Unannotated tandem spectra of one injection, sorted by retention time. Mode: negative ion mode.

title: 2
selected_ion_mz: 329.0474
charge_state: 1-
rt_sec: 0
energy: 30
Mz: [231.0124,155.0137,211.9162,309.0407,175.0201,96.9916,146.9225,329.0477,133.0116,211.0055]
ab: [100,70,66,58,48,42,27,25,22,22]

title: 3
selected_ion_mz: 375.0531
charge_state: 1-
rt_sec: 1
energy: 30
Mz: [329.0466,309.0403,175.0202,231.0124,96.9916,302.8272,133.0119,353.0138,112.9852,78.0519]
ab: [100,64,38,19,19,14,14,13,13,12]

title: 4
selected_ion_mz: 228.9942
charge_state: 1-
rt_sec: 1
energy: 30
Mz: [112.9845,182.9879,211.0182,68.9946,132.9910]
ab: [100,62,27,8,7]

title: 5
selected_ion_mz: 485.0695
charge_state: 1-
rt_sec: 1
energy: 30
Mz: [302.8365,230.9773,453.3401,307.0097,377.0381,367.0788,160.1625,102.8827,337.7055,260.0915]
ab: [100,88,82,70,68,66,64,61,60,54]

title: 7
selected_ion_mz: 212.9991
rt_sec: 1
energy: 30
Mz: [168.9886,166.9927,118.8939,112.9845,141.8934,68.9946,156.8825,198.2142,79.9252]
ab: [100,11,8,6,5,5,5,5,4]

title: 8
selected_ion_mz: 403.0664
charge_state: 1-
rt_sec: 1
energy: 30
Mz: [227.0033,302.8337,245.0135,215.1883,94.0962,116.0675,195.1945,147.8445,75.0934,336.1110]
ab: [100,74,68,58,53,51,51,49,49,46]

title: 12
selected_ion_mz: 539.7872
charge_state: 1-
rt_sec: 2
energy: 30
Mz: [212.1728,302.8267,453.4141,365.0149,351.0013,119.8847,208.0592,326.8056,184.0692,188.0970]
ab: [100,22,17,14,14,14,13,13,13,13]

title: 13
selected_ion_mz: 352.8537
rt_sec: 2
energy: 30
Mz: [284.9719,302.8322,160.1747,248.7348,324.2974,146.9379,68.0246]
ab: [100,100,85,79,73,70,67]

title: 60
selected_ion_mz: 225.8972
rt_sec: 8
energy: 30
Mz: [214.6100,214.6209,160.2206,90.8703,72.3753,60.8745,56.9417]
ab: [100,83,44,39,36,35,32]

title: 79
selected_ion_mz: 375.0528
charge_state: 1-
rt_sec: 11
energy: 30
Mz: [329.0474,309.0409,211.9094,175.0201,231.0120,302.8379,211.8945,155.0139,211.9264,175.8746]
ab: [100,81,65,34,28,21,21,19,18,16]

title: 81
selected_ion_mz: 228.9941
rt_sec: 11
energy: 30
Mz: [112.9845,182.9879,214.8907,132.9908,68.9946]
ab: [100,54,12,7,7]

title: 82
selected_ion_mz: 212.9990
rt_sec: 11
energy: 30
Mz: [168.9886,118.8941,166.9928,112.9845,141.8936,68.9946,121.8424,104.0074,59.0237,60.9915]
ab: [100,20,15,12,8,7,5,4,4,4]

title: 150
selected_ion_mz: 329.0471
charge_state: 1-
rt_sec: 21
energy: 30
Mz: [231.0122,96.9916,175.0198,309.0405,155.0139,146.9227,243.1836,152.9839,163.9232,95.9580]
ab: [100,93,69,66,62,51,40,38,37,36]

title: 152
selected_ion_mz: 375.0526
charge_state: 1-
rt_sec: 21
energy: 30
Mz: [309.0401,329.0474,211.9204,175.0201,73.9705,371.4446,211.9400,337.9585,202.1064,101.0386]
ab: [100,82,42,33,32,32,31,30,28,25]

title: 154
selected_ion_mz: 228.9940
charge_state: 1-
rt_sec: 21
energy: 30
Mz: [112.9845,182.9877,68.9945,132.9907,55.9958]
ab: [100,49,9,5,4]

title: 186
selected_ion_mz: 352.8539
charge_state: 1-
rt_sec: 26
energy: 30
Mz: [302.8241,51.0333,135.8908,212.1561,212.1792,212.1646,176.8356,64.9467,126.0528]
ab: [100,76,76,73,62,61,58,56,52]

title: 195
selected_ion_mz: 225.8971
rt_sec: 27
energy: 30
Mz: [218.1133,108.0451,136.9771,136.9828,87.1128]
ab: [100,98,90,86,83]

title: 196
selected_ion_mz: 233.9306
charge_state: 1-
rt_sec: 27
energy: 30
Mz: [113.1166,209.9190,133.0702,95.1339]
ab: [100,96,89,84]

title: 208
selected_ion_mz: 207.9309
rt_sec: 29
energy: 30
Mz: [151.8946,180.0354,121.9463,115.0811,67.0036]
ab: [100,86,84,75,65]

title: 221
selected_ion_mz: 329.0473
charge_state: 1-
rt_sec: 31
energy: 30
Mz: [155.0134,231.0122,175.0201,96.9915,309.0403,147.9765,206.8121,94.8689,211.0056,120.0506]
ab: [100,93,58,58,54,41,36,32,31,29]

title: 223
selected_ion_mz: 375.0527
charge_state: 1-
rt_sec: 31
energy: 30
Mz: [309.0404,329.0466,302.8309,155.0140,211.9237,211.9171,278.9863,97.0724,181.9465,85.9638]
ab: [100,97,72,61,50,48,42,40,39,38]

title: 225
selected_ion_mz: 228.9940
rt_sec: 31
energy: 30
Mz: [112.9845,182.9880,68.9947,132.9908,107.0842,139.9250,124.1324]
ab: [100,48,10,10,6,4,4]

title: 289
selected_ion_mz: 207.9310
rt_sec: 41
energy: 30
Mz: [103.9191,185.8861,149.2522,98.6813,105.5333,90.4858,106.5909,50.1321,54.2373,96.2489]
ab: [100,70,69,65,64,62,62,62,61,61]

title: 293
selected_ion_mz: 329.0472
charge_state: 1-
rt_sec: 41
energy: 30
Mz: [155.0137,146.9225,231.0120,175.0201,63.0373,94.0665]
ab: [100,86,81,73,50,45]

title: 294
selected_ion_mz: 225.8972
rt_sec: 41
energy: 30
Mz: [214.6167,94.3821,160.2566,91.6774,77.7822,135.5616,203.2095,57.3834,79.6587,100.6666]
ab: [100,30,24,24,24,23,23,22,22,22]

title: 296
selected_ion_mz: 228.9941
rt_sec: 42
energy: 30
Mz: [112.9845,182.9880,211.9366,68.9947,132.9909]
ab: [100,47,29,7,7]

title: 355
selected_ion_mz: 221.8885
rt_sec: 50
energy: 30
Mz: [162.8382,185.8745,221.8890,215.2075,177.8442,197.1097,78.0947]
ab: [100,41,14,11,7,5,4]

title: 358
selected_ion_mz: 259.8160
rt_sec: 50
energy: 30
Mz: [221.8420,223.8388,213.5662,213.5537,95.2693,79.0534,193.5206,54.5980,109.5375]
ab: [100,80,26,15,8,8,8,8,7]

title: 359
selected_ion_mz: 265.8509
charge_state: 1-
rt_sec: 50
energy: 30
Mz: [219.8450,259.2078,111.0807,54.0231,189.1481,98.1130,174.1413,147.9442]
ab: [100,7,7,6,6,6,5,5]

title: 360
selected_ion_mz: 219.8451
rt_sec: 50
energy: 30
Mz: [160.8412,219.8450,129.8662,214.9377,161.8557]
ab: [100,61,18,9,6]

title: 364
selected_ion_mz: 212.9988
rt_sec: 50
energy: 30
Mz: [168.9885,166.9930,121.8467,55.0529,89.0539,94.9239]
ab: [100,10,6,6,5,5]

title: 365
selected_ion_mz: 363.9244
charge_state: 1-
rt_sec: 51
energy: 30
Mz: [363.9243,141.8672,302.8300,293.0719,144.1239,320.7204,60.9910]
ab: [100,90,76,42,42,42,37]

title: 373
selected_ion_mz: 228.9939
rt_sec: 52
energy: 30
Mz: [112.9844,182.9878,61.9815,68.9944,122.0536,101.9047,101.9371,109.8574,132.9904]
ab: [100,60,7,7,6,6,5,5,5]

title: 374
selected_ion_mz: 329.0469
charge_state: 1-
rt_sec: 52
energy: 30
Mz: [249.0227,231.0124,96.9916,302.8251,155.0138,175.0202,127.0159,304.9792,170.1069,113.0616]
ab: [100,88,59,54,50,47,46,38,36,34]

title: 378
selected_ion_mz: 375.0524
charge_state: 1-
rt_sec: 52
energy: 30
Mz: [102.9557,302.8375,329.0465,309.0411,62.0462,294.1527,251.7973,56.0769,127.9150,280.7704]
ab: [100,67,47,36,32,31,28,28,28,26]

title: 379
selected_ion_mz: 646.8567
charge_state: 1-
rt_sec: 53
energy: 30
Mz: [102.9558,302.8280,602.9526,566.5098,238.9312,125.9946,642.8497,590.3884,257.9270,116.0736]
ab: [100,82,71,65,64,62,55,53,53,52]

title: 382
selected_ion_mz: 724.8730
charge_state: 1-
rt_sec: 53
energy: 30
Mz: [302.8355,112.9843,571.5710,307.1763,63.8826,545.1517,141.1225,179.9443,395.0614,62.0596]
ab: [100,87,59,57,55,55,54,54,50,49]

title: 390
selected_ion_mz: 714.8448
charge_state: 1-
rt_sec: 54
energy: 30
Mz: [302.8346,102.9556,65.9075,67.0312]
ab: [100,93,58,57]

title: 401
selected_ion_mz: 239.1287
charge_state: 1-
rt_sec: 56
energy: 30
Mz: [195.1385,223.0277,102.9559,52.0501,225.7976,129.0697,59.9129]
ab: [100,67,19,16,15,15,14]

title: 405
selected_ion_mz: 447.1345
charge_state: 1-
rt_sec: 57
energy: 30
Mz: [447.1341,302.8338,193.9195,344.9696,67.0625,313.3652,140.1046]
ab: [100,17,13,13,12,12,12]

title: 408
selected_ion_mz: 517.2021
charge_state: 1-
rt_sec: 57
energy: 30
Mz: [199.0759,302.8399,305.1187,423.1603,317.1195,210.8671,210.8440,451.7315,465.3921,117.9388]
ab: [100,89,82,78,76,75,63,61,59,58]

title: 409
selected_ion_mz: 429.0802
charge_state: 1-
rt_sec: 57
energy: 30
Mz: [271.0765,272.0842,76.0402,63.0689]
ab: [100,98,41,35]

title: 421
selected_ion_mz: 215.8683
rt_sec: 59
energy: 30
Mz: [125.8723,70.0062,118.9575,157.1158,72.0504,186.0720]
ab: [100,67,60,59,56,56]

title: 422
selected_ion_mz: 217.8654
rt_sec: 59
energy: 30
Mz: [127.8694,139.9841,58.0346,99.0485]
ab: [100,69,60,58]

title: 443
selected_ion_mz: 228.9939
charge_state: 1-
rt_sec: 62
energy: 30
Mz: [112.9845,182.9875,68.9946,132.9912,56.9613,123.0440]
ab: [100,40,7,7,4,4]

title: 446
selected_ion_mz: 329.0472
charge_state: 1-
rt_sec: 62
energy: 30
Mz: [231.0125,175.0206,155.0141,302.8343,116.0794,156.1777,310.1518,56.0291,87.9827]
ab: [100,92,90,76,72,72,71,63,63]

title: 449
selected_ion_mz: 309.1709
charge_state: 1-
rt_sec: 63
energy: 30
Mz: [99.0077,309.1704,209.1542,179.1072,93.0662,294.8213,240.9350,114.9893,167.0175,73.0891]
ab: [100,86,51,49,41,40,37,36,35,35]

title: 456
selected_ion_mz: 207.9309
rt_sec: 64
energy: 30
Mz: [103.9193,97.8688,61.0056,104.1384]
ab: [100,73,71,68]

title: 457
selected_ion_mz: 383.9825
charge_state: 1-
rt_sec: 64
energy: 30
Mz: [68.9914,367.9683,360.1409,87.8698]
ab: [100,100,98,97]

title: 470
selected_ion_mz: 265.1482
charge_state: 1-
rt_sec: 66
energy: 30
Mz: [265.1479,96.9590,173.0152,179.2029,210.9913,83.9498,216.9329,212.0891]
ab: [100,13,6,6,6,6,6,6]

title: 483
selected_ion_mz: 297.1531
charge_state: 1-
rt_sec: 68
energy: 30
Mz: [297.1527,112.9846,153.8122,62.0215,129.9432,180.1847,162.9008]
ab: [100,11,6,6,6,6,6]

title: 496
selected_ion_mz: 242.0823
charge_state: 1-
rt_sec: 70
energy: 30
Mz: [242.0819,174.9557,146.9604,192.1478,83.0179,214.0804,181.9296,209.0291,72.9234,218.9901]
ab: [100,24,13,13,11,11,11,11,10,10]

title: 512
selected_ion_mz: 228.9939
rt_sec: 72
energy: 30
Mz: [112.9845,182.9879,68.9946,181.0497,201.0375,132.9909,87.9761]
ab: [100,46,8,5,4,4,4]

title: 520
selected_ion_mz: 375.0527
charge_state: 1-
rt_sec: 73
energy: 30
Mz: [329.0471,309.0404,302.8245,302.8412,125.1215,175.0195,231.0121,201.8424,282.2478,273.9203]
ab: [100,63,58,44,41,41,39,37,37,36]

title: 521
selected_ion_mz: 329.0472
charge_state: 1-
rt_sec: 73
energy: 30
Mz: [146.9226,96.9915,231.0119,175.0202,320.0556,316.3808,146.9559,224.8124,309.0417,165.1875]
ab: [100,100,82,57,57,55,54,54,52,50]

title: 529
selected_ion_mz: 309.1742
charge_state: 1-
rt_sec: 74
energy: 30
Mz: [309.1737,212.7956,212.7799,269.9863,284.1147,215.8961,277.0554]
ab: [100,16,13,8,8,8,8]

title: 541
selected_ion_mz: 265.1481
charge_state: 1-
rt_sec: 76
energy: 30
Mz: [265.1477,96.9589,54.9124,161.0308]
ab: [100,8,4,4]

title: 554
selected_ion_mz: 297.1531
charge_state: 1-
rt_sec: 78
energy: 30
Mz: [297.1532,112.9846,212.9758,271.0550,242.8929,73.9469,258.1065,52.0560,289.1202]
ab: [100,11,10,9,8,7,7,7,7]

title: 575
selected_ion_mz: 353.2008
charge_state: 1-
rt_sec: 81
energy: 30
Mz: [353.2004,212.1888,302.8292,212.2045,143.9068,116.9058,199.1381,216.1563,167.0535]
ab: [100,59,32,21,19,15,15,13,11]

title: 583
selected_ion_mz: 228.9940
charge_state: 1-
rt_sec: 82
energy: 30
Mz: [112.9845,182.9879,68.9947,132.9909,94.8974]
ab: [100,46,12,6,4]

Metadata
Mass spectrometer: Thermo Q Exactive HF-X Orbitrap
Method: data-dependent MS2, negative mode
Run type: pooled QC
Run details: chromatography: Reversed phase; Thermo Accucore C30 (150 x 2.1mm,2.6um); material: Hep3B Cells
Study: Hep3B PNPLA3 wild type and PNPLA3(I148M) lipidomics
